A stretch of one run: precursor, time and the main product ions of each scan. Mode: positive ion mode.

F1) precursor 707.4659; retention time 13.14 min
m/z: 184.0217; 185.0247; 647.4346; 648.2177; 677.5511; 689.4083; 690.4287; 691.2048
RelativeIntensity: 19; 3; 96; 3; 3; 8; 100; 5

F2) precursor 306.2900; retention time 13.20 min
m/z: 122.0394; 123.0729; 124.1389; 256.2248; 257.2298; 258.2018; 287.2228; 288.2029
RelativeIntensity: 21; 13; 8; 23; 100; 67; 36; 40

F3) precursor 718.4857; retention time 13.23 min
m/z: 184.0176; 184.8706; 577.5056; 683.3950; 700.3211; 701.4104
RelativeIntensity: 100; 2; 56; 3; 6; 20

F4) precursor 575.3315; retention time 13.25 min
m/z: 299.1196; 301.1646; 515.3331; 519.3120; 529.3445; 540.3907; 545.3615; 557.3128; 558.3306; 566.6378
RelativeIntensity: 100; 11; 10; 11; 12; 19; 24; 50; 46; 9

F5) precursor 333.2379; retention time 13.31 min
m/z: 233.1129; 251.1425; 263.1053; 277.1200; 287.1745; 291.1337; 303.1824; 305.2515; 314.2842; 315.1931
RelativeIntensity: 98; 7; 48; 16; 16; 8; 18; 11; 10; 100

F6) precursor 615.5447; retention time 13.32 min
m/z: 256.2622; 286.2727; 294.2584; 296.2742; 300.2689; 304.2834; 329.2831; 330.2797; 356.2952; 615.5458
RelativeIntensity: 16; 15; 5; 5; 5; 7; 13; 55; 4; 100

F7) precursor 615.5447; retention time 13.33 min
m/z: 286.2418; 304.2503; 312.2348; 330.2561; 433.3305; 479.2213; 480.2268; 585.3425; 597.2497; 598.2919
RelativeIntensity: 18; 13; 41; 12; 26; 100; 19; 12; 26; 56

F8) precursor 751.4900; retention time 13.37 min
m/z: 364.2345; 365.2475; 390.2509; 391.2716; 610.6458; 691.4767; 721.2340; 733.5073; 734.4562; 735.1129
RelativeIntensity: 10; 8; 5; 4; 4; 100; 13; 9; 80; 4

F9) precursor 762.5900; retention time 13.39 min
m/z: 184.0081; 184.9991; 186.0130; 378.2551; 577.5255; 621.5695; 719.4608; 727.4485; 744.4021; 745.4377
RelativeIntensity: 100; 27; 11; 3; 51; 5; 2; 4; 5; 8

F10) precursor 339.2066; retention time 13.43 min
m/z: 239.0951; 253.0932; 265.1664; 269.1203; 277.1566; 279.1418; 283.1240; 295.1504; 303.1979; 321.1924
RelativeIntensity: 13; 3; 3; 3; 8; 5; 100; 19; 4; 13

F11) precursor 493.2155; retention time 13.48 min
m/z: 135.0108; 184.0242; 209.0424; 325.1663; 430.7018; 437.2478; 471.8032; 474.3026; 475.2770; 476.2033
RelativeIntensity: 17; 46; 16; 24; 15; 16; 100; 21; 84; 46

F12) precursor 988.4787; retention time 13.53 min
m/z: 493.2558; 519.2393; 569.3859; 737.3042; 777.5057; 803.3940; 927.7869; 928.6768; 970.7559; 971.5949
RelativeIntensity: 68; 60; 5; 14; 3; 52; 8; 52; 18; 100

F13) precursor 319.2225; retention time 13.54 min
m/z: 221.1086; 249.1063; 263.0941; 273.1664; 291.1978; 301.1527
RelativeIntensity: 17; 100; 6; 4; 10; 17

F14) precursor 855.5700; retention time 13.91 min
m/z: 291.1896; 335.2338; 793.6057; 794.6196; 795.5673; 796.2827; 837.5972; 838.5565; 839.3432
RelativeIntensity: 3; 2; 4; 17; 92; 3; 79; 100; 4

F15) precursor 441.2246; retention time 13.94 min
m/z: 119.0414; 132.9896; 145.0388; 243.0545; 321.1011; 367.1967; 381.2129; 397.1826; 423.2548; 424.2849
RelativeIntensity: 100; 8; 8; 17; 51; 13; 7; 9; 23; 13

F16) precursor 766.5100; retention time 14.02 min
m/z: 625.5475; 705.5703; 706.5159; 748.6138; 749.4917; 750.2221
RelativeIntensity: 14; 6; 65; 3; 100; 4

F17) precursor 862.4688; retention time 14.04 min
m/z: 493.2899; 677.6302; 726.5381; 775.5117; 827.4605; 844.5229; 845.4658
RelativeIntensity: 3; 13; 8; 6; 100; 19; 9

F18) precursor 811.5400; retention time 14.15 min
m/z: 291.1915; 749.5640; 750.6055; 751.5342; 793.5864; 794.4979; 795.2197
RelativeIntensity: 3; 3; 15; 59; 84; 100; 4

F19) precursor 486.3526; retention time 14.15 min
m/z: 119.0852; 121.0279; 292.1903; 304.2823; 385.2092; 386.2123; 393.1114; 450.3251; 456.2950; 468.2837
RelativeIntensity: 13; 29; 35; 12; 91; 100; 15; 36; 15; 14

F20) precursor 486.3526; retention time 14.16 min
m/z: 292.1553; 304.2284; 380.2412; 385.1960; 386.2074; 399.2177; 413.2544; 450.3124; 468.2555; 469.2649
RelativeIntensity: 5; 7; 6; 17; 13; 100; 7; 14; 18; 23

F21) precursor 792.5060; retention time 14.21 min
m/z: 184.0167; 606.5761; 607.5680; 651.5594; 705.4714; 749.4901; 750.1630
RelativeIntensity: 6; 2; 13; 25; 3; 100; 3

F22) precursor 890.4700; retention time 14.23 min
m/z: 493.3168; 494.2491; 495.2274; 705.4048; 739.4136; 778.5306; 779.4200; 855.4585; 872.5284; 873.5439
RelativeIntensity: 39; 75; 51; 59; 34; 20; 100; 28; 30; 40

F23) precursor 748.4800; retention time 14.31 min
m/z: 184.0250; 185.0235; 364.2565; 385.2687; 607.5445; 661.4342; 705.4742; 706.2260; 730.4738
RelativeIntensity: 11; 2; 32; 12; 2; 3; 100; 3; 8

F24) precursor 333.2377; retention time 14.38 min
m/z: 233.2225; 249.2107; 263.1458; 277.1560; 287.1926; 297.2278; 303.2069; 305.2127; 314.2464; 315.2084
RelativeIntensity: 13; 5; 100; 11; 5; 4; 17; 6; 9; 56

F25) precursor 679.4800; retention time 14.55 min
m/z: 618.4927; 619.4554; 661.6104; 662.4572; 663.1311
RelativeIntensity: 4; 18; 40; 100; 5

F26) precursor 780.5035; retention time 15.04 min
m/z: 235.0595; 247.1776; 279.0945; 291.2100; 335.2381; 637.3785; 719.5804; 720.5382; 762.8862; 763.5683
RelativeIntensity: 15; 5; 7; 18; 11; 6; 5; 62; 10; 100

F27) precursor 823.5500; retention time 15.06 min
m/z: 235.0808; 247.1470; 279.0436; 291.1671; 323.1049; 335.2070; 681.3530; 763.5149; 806.5312; 807.5232
RelativeIntensity: 9; 3; 4; 13; 3; 7; 4; 100; 58; 20

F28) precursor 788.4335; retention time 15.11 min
m/z: 184.0064; 184.9900; 375.1802; 393.1842; 419.1902; 603.5447; 619.3248; 677.3613; 753.3835; 754.1083
RelativeIntensity: 29; 2; 3; 4; 9; 13; 4; 36; 100; 3

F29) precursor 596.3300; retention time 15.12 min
m/z: 184.0727
RelativeIntensity: 100

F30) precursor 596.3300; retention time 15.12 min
m/z: 184.0111; 184.7964; 579.2286
RelativeIntensity: 100; 3; 2

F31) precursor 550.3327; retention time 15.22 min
m/z: 265.1213; 409.2561; 445.2200; 462.1194; 463.2094; 506.2316; 507.2389; 532.4285; 533.3321; 541.4867
RelativeIntensity: 22; 4; 5; 3; 5; 8; 60; 17; 100; 30

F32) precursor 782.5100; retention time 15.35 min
m/z: 235.0373; 236.0479; 279.0439; 291.1717; 292.1687; 335.1603; 336.1844; 723.4836; 764.5062; 765.4941
RelativeIntensity: 28; 15; 14; 29; 26; 17; 16; 40; 69; 100

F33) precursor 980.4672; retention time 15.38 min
m/z: 227.0863; 493.2890; 511.2424; 549.3245; 737.4178; 777.4949; 795.4730; 944.4888; 962.6382; 963.5662
RelativeIntensity: 20; 100; 33; 6; 11; 95; 58; 7; 32; 18

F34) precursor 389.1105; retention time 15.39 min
m/z: 297.0925; 315.1686; 333.1520; 351.1178; 352.2011; 353.2105; 361.2071; 370.2795; 371.2282; 372.2211
RelativeIntensity: 19; 24; 59; 28; 20; 52; 18; 20; 100; 18

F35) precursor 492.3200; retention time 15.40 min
m/z: 184.0728; 324.1046; 363.1685; 363.2860; 364.2875; 418.2188; 421.3250; 422.3282; 455.3474; 456.3496
RelativeIntensity: 50; 31; 44; 53; 48; 57; 54; 62; 71; 100

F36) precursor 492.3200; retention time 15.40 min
m/z: 419.2344; 421.3130; 422.2865; 436.2319; 456.3103; 474.2430; 475.2816; 475.9002; 483.6565; 492.3260
RelativeIntensity: 3; 8; 4; 9; 4; 11; 100; 6; 6; 4

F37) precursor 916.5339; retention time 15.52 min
m/z: 239.0297; 247.1960; 283.0102; 291.1514; 299.1076; 317.2181; 327.0337; 335.1929; 773.3297; 899.5223
RelativeIntensity: 11; 13; 54; 55; 8; 8; 17; 31; 13; 100

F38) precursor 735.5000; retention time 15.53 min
m/z: 184.0714; 235.1035; 291.1415; 335.2592; 593.2870; 675.4221; 676.1057; 718.4514; 719.4225
RelativeIntensity: 3; 4; 5; 3; 2; 100; 3; 96; 17

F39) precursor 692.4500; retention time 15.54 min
m/z: 235.0440; 247.1756; 279.0676; 291.1766; 335.2009; 549.2729; 631.4697; 632.4434; 675.4417; 676.1299
RelativeIntensity: 10; 3; 5; 13; 8; 8; 3; 27; 100; 4

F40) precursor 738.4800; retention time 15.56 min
m/z: 235.0317; 236.0576; 291.1697; 292.1688; 293.1858; 335.2257; 336.1921; 595.3097; 720.5226; 721.4705
RelativeIntensity: 24; 12; 25; 24; 11; 11; 13; 10; 32; 100

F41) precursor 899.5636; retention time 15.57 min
m/z: 296.1520; 484.3466; 528.3812; 572.4143; 616.4315; 660.4762; 748.5350; 764.5378; 792.5591; 808.5667
RelativeIntensity: 18; 26; 41; 39; 29; 40; 100; 23; 23; 55

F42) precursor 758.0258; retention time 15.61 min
m/z: 184.0878; 339.9472; 617.6058; 698.4813; 714.2475; 722.6385; 723.5848; 739.3566; 740.3302; 741.1817
RelativeIntensity: 67; 100; 3; 7; 3; 4; 4; 5; 12; 17

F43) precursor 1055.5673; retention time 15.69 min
m/z: 361.2355; 413.2389; 502.2477; 554.2501
RelativeIntensity: 27; 47; 68; 100

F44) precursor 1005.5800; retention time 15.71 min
m/z: 361.2472; 362.2445; 363.3233; 485.4257; 502.2753; 503.2963; 504.2850; 554.3521; 882.6901; 987.5829
RelativeIntensity: 30; 32; 15; 2; 61; 100; 58; 2; 6; 6

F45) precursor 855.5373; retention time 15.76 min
m/z: 296.1293; 340.1786; 471.2966; 484.2954; 528.3643; 572.3727; 616.4115; 704.4611; 748.5281; 764.4774
RelativeIntensity: 23; 23; 23; 38; 50; 37; 44; 100; 24; 61

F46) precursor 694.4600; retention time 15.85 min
m/z: 235.0652; 236.0647; 291.1752; 292.1856; 293.2066; 335.2409; 336.2337; 337.2332; 551.2954; 677.4635
RelativeIntensity: 14; 10; 16; 16; 11; 8; 10; 8; 12; 100

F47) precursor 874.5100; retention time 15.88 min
m/z: 247.1376; 285.0463; 291.1750; 329.0735; 335.2522; 689.6373; 731.4125; 839.5474; 856.6358; 857.5080
RelativeIntensity: 14; 38; 65; 20; 30; 56; 15; 11; 22; 100

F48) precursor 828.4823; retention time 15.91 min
m/z: 194.9719; 239.0151; 247.1817; 283.0512; 291.1983; 317.2231; 327.0660; 335.2234; 685.3446; 811.4134
RelativeIntensity: 11; 12; 15; 55; 62; 9; 20; 32; 19; 100

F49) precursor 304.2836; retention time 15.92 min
m/z: 91.0540; 118.0859; 122.0808; 212.2365; 221.1503; 233.1499; 244.1686; 256.2626; 286.2730; 304.2813
RelativeIntensity: 4; 2; 13; 7; 1; 1; 2; 27; 3; 100

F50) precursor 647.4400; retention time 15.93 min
m/z: 191.0273; 235.0686; 279.0858; 291.2036; 335.2502; 505.2580; 587.4236; 629.4981; 630.4343; 631.4321
RelativeIntensity: 2; 9; 5; 13; 7; 9; 60; 3; 100; 42

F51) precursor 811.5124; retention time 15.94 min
m/z: 296.1230; 340.1783; 440.2755; 484.3432; 515.3173; 528.3741; 572.4114; 660.4550; 677.3781; 720.4841
RelativeIntensity: 34; 27; 28; 54; 26; 39; 46; 100; 24; 56

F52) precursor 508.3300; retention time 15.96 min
m/z: 184.0171; 421.2745; 490.3625; 491.3420; 508.3228
RelativeIntensity: 89; 18; 100; 17; 61

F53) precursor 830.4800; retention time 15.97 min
m/z: 247.1684; 283.0417; 285.0475; 291.1952; 292.1927; 329.1456; 335.2045; 687.4230; 812.5095; 813.4829
RelativeIntensity: 20; 36; 49; 75; 24; 17; 39; 21; 89; 100

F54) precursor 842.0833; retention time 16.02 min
m/z: 339.9527; 440.0998; 468.0054; 469.0090; 486.1036; 656.6800; 731.3630; 825.0192
RelativeIntensity: 29; 2; 100; 3; 3; 3; 3; 43

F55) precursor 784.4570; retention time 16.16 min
m/z: 194.9868; 239.0090; 247.1727; 283.0636; 291.2042; 327.0613; 335.2134; 371.0889; 641.2939; 767.4122
RelativeIntensity: 11; 12; 18; 65; 71; 22; 38; 9; 29; 100

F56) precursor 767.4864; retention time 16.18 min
m/z: 296.1674; 340.2014; 384.2408; 440.3315; 471.3536; 484.3702; 528.3849; 616.4465; 676.4783; 750.5052
RelativeIntensity: 49; 33; 25; 51; 38; 42; 55; 100; 57; 27

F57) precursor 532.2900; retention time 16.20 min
m/z: 360.1685; 389.2545; 390.2440; 391.2284; 486.3126; 487.3291
RelativeIntensity: 2; 25; 60; 100; 8; 2

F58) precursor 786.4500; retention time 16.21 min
m/z: 183.9907; 247.1127; 282.9924; 285.0118; 291.1633; 329.0423; 335.1788; 643.2651; 768.4519; 769.4037
RelativeIntensity: 59; 16; 21; 48; 62; 17; 38; 24; 52; 100

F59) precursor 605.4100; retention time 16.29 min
m/z: 235.0738; 279.0923; 291.2017; 292.1932; 335.2386; 336.2263; 461.2306; 462.2293; 587.4233; 588.4174
RelativeIntensity: 15; 7; 16; 10; 11; 7; 20; 16; 35; 100

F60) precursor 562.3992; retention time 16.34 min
m/z: 418.1916; 419.1721; 443.2451; 457.2425; 461.2432; 475.2568; 527.3547; 544.3376; 545.3824
RelativeIntensity: 3; 7; 7; 2; 15; 2; 2; 14; 100

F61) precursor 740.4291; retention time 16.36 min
m/z: 195.0031; 239.0026; 247.1371; 283.0325; 291.1707; 327.0587; 335.1977; 371.0720; 597.2740; 723.4180
RelativeIntensity: 11; 12; 16; 59; 73; 22; 37; 11; 38; 100

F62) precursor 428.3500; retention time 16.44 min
m/z: 243.0157; 271.1335; 298.9688; 341.0668; 354.9992; 372.2500; 382.1960; 397.2568; 410.1915; 411.2191
RelativeIntensity: 15; 5; 81; 8; 100; 5; 24; 13; 25; 30

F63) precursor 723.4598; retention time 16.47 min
m/z: 296.1646; 340.2041; 427.2938; 440.3228; 471.3057; 484.3487; 515.3238; 572.4242; 632.4470; 706.4561
RelativeIntensity: 55; 43; 26; 46; 39; 54; 38; 100; 49; 38

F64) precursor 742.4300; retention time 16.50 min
m/z: 152.9331; 235.0543; 247.1331; 285.0089; 291.1589; 329.0394; 335.1934; 373.1967; 599.1923; 725.3917
RelativeIntensity: 16; 10; 15; 51; 72; 20; 36; 9; 44; 100

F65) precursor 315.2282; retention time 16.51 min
m/z: 89.0571; 117.0344; 133.0415; 165.0381; 187.0522; 193.0868; 209.0592; 227.0594; 245.1114; 297.1425
RelativeIntensity: 14; 100; 46; 48; 21; 18; 87; 16; 36; 49

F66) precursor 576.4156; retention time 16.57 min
m/z: 288.2505; 435.2780; 461.2626; 520.2877; 530.4030; 531.3906; 533.2656; 541.2794; 558.3551; 559.3506
RelativeIntensity: 16; 18; 31; 26; 14; 35; 85; 13; 69; 100

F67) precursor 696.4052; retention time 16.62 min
m/z: 150.9334; 194.9842; 247.1525; 283.0141; 291.1806; 327.0729; 335.2181; 371.0829; 553.2414; 679.4113
RelativeIntensity: 31; 14; 14; 54; 68; 20; 36; 12; 65; 100

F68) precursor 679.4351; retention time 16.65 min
m/z: 296.1715; 340.1931; 427.3119; 440.2995; 471.2945; 515.3488; 528.3851; 531.3026; 588.4066; 662.4545
RelativeIntensity: 43; 28; 23; 43; 34; 29; 74; 35; 30; 100

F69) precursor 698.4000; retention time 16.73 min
m/z: 152.9233; 196.9611; 240.9881; 247.1245; 285.0108; 291.1644; 329.0409; 335.2043; 555.2236; 681.3223
RelativeIntensity: 24; 8; 9; 11; 39; 50; 13; 28; 47; 100

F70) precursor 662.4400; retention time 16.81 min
m/z: 235.0489; 249.0626; 291.1821; 293.1166; 305.1883; 335.1866; 505.2250; 519.2553; 644.2858; 645.3988
RelativeIntensity: 13; 23; 44; 10; 10; 24; 8; 25; 8; 100

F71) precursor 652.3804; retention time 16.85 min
m/z: 150.9126; 183.9877; 209.0203; 259.0885; 283.0089; 291.1560; 327.0145; 335.1792; 509.1828; 635.3221
RelativeIntensity: 36; 14; 16; 23; 41; 43; 17; 33; 100; 78

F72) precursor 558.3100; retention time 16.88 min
m/z: 415.2732; 416.2873; 417.2682; 499.3066; 502.3648; 523.3751; 540.4306; 541.3919; 550.0326
RelativeIntensity: 19; 20; 100; 2; 4; 3; 8; 36; 2

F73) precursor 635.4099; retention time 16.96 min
m/z: 296.1678; 340.2267; 427.3055; 441.3328; 471.3362; 484.3844; 487.2979; 544.4087; 617.4385; 618.4428
RelativeIntensity: 25; 22; 15; 17; 36; 50; 23; 16; 50; 100

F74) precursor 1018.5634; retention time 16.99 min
m/z: 493.3143; 549.3675; 758.7441; 777.4426; 833.3803; 882.4562; 895.7305; 965.6667; 1000.5574; 1001.5241
RelativeIntensity: 45; 68; 27; 59; 73; 16; 15; 16; 62; 100

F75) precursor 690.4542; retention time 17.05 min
m/z: 183.9926; 305.2625; 505.3905; 587.4963; 592.3487; 617.4232; 654.6697; 655.5110; 672.2972; 673.3493
RelativeIntensity: 49; 18; 25; 60; 17; 28; 20; 24; 100; 72

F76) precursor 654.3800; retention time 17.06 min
m/z: 152.9445; 285.0641; 291.1916; 335.2137; 510.2249; 511.2178; 597.3564; 598.3602; 636.3876; 637.3676
RelativeIntensity: 34; 44; 61; 41; 48; 100; 39; 25; 58; 88

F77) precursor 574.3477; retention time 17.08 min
m/z: 184.0302; 291.1993; 359.2483; 431.2474; 485.3690; 528.3540; 529.3878; 539.3684; 556.2998; 557.3815
RelativeIntensity: 81; 4; 3; 4; 100; 2; 6; 7; 7; 28

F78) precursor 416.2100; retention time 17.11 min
m/z: 119.0225; 120.0152; 126.9551; 132.9933; 277.0445; 278.0358; 295.0656; 296.0700; 398.2437; 399.2088
RelativeIntensity: 100; 60; 9; 5; 4; 7; 17; 27; 20; 5

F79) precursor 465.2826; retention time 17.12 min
m/z: 193.0846; 237.0985; 255.1338; 353.2209; 363.1963; 391.2822; 409.2375; 419.2597; 437.2760; 447.2667
RelativeIntensity: 3; 6; 4; 13; 4; 14; 7; 6; 100; 20

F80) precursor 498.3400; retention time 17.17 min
m/z: 104.1066; 184.0725; 185.0761; 186.0769; 239.1268; 316.1740; 385.3414; 441.2139; 442.2176; 461.9464
RelativeIntensity: 9; 100; 41; 34; 14; 10; 7; 38; 95; 7

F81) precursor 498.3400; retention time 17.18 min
m/z: 184.0282; 185.0349; 186.0006; 428.3443; 441.2278; 442.2292; 455.3479; 479.4023; 480.3506; 481.3217
RelativeIntensity: 65; 30; 21; 11; 14; 23; 7; 7; 100; 11

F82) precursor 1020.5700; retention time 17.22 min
m/z: 493.3662; 494.3108; 495.2670; 550.2999; 551.3508; 778.4177; 779.3903; 834.5854; 835.5739; 1003.6107
RelativeIntensity: 20; 29; 21; 24; 24; 46; 100; 34; 89; 46

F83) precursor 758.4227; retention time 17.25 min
m/z: 184.0020; 289.2114; 339.9074; 493.2244; 529.3677; 573.2987; 617.5779; 723.5193; 741.2374; 742.0648
RelativeIntensity: 40; 4; 7; 80; 3; 10; 5; 4; 100; 4

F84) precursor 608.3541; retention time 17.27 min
m/z: 150.9488; 165.0429; 209.0597; 253.0650; 283.0335; 291.1935; 335.2043; 465.1893; 552.3306; 591.3287
RelativeIntensity: 20; 10; 9; 6; 29; 23; 12; 100; 11; 44

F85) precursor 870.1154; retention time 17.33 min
m/z: 339.9438; 496.0606; 514.0588; 853.1194
RelativeIntensity: 16; 100; 8; 15

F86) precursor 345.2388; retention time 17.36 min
m/z: 233.0565; 245.1115; 289.1300; 299.2426; 313.1886; 315.2080; 317.1991; 326.2480; 327.2005; 328.1389
RelativeIntensity: 8; 100; 26; 4; 28; 16; 5; 9; 59; 4

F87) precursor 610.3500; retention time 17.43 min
m/z: 121.0643; 147.0797; 151.0149; 152.0184; 153.0119; 165.0903; 197.0380; 209.1163; 247.2044; 291.2304
RelativeIntensity: 23; 6; 25; 6; 100; 25; 6; 7; 20; 25

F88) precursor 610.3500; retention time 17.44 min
m/z: 152.9568; 165.0328; 209.0715; 285.0417; 291.1964; 335.2267; 466.2172; 467.1671; 592.2902; 593.3317
RelativeIntensity: 22; 10; 9; 29; 28; 14; 14; 100; 8; 51

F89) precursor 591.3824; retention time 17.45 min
m/z: 296.1554; 383.2512; 427.3078; 440.3139; 443.2510; 485.3436; 500.3733; 515.3398; 528.3597; 574.3815
RelativeIntensity: 53; 20; 53; 100; 21; 30; 20; 55; 26; 90

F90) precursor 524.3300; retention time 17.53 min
m/z: 184.0178; 184.9490; 185.9807; 505.3504; 506.3394
RelativeIntensity: 100; 11; 3; 20; 17

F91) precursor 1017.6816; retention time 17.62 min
m/z: 104.1067; 184.0727; 478.3279; 496.3381; 522.3533
RelativeIntensity: 17; 100; 5; 16; 4

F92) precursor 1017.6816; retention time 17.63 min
m/z: 478.3213; 496.3309; 504.3365; 510.3600; 522.3341; 522.9414; 536.3771; 625.4715; 679.4075; 958.6149
RelativeIntensity: 17; 98; 11; 8; 100; 3; 7; 42; 7; 2

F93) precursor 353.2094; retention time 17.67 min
m/z: 227.0670; 241.0546; 269.1118; 283.1140; 297.1125; 315.1952; 317.2621; 325.2012; 335.2241; 336.2565
RelativeIntensity: 7; 12; 13; 11; 100; 13; 5; 8; 40; 11

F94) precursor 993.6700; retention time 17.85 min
m/z: 478.3303; 479.3211; 480.3360; 496.3290; 497.3284; 498.3331; 511.3261; 599.4543; 600.4453; 601.4465
RelativeIntensity: 10; 11; 9; 62; 100; 67; 6; 17; 32; 31

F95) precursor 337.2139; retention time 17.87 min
m/z: 107.0646; 149.0300; 201.0777; 229.1242; 281.1210; 301.2364; 302.2585; 309.1780; 319.2349; 320.2662
RelativeIntensity: 3; 4; 13; 2; 100; 5; 2; 7; 19; 6

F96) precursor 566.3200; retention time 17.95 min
m/z: 152.9367; 165.0151; 209.0321; 285.0315; 291.1771; 329.0816; 335.2169; 422.1726; 423.1505; 549.3073
RelativeIntensity: 12; 3; 8; 9; 5; 3; 5; 8; 100; 27

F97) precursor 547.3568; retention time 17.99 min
m/z: 378.2183; 383.2390; 396.2953; 399.2378; 413.2522; 424.2995; 441.3398; 471.3250; 484.3351; 530.3647
RelativeIntensity: 26; 28; 43; 12; 17; 18; 75; 100; 31; 40

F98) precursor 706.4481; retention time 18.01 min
m/z: 183.9788; 565.5245; 577.3102; 615.3470; 633.3330; 662.5351; 670.2552; 671.3751; 688.3792; 689.3901
RelativeIntensity: 100; 7; 19; 43; 85; 8; 8; 18; 47; 39

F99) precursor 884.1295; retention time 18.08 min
m/z: 339.9532; 510.0869; 528.0604; 866.9912
RelativeIntensity: 13; 100; 8; 10

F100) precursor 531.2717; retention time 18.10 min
m/z: 235.0984; 307.0695; 387.1925; 389.2941; 390.2764; 397.1766; 411.1686; 512.3160; 513.3320; 514.3470
RelativeIntensity: 21; 21; 25; 100; 74; 16; 29; 11; 44; 13

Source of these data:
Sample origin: Homo sapiens
Acquired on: LTQ Orbitrap Velos
Preparation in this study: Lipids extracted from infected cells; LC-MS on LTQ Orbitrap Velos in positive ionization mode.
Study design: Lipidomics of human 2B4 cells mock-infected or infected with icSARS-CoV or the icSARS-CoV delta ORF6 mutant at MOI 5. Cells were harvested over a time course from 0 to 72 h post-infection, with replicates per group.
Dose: MOI 5
Time: 60 h post-infection
Material: cells
Strain: 2B4
Method: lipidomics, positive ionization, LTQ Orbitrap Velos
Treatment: mock infection
Data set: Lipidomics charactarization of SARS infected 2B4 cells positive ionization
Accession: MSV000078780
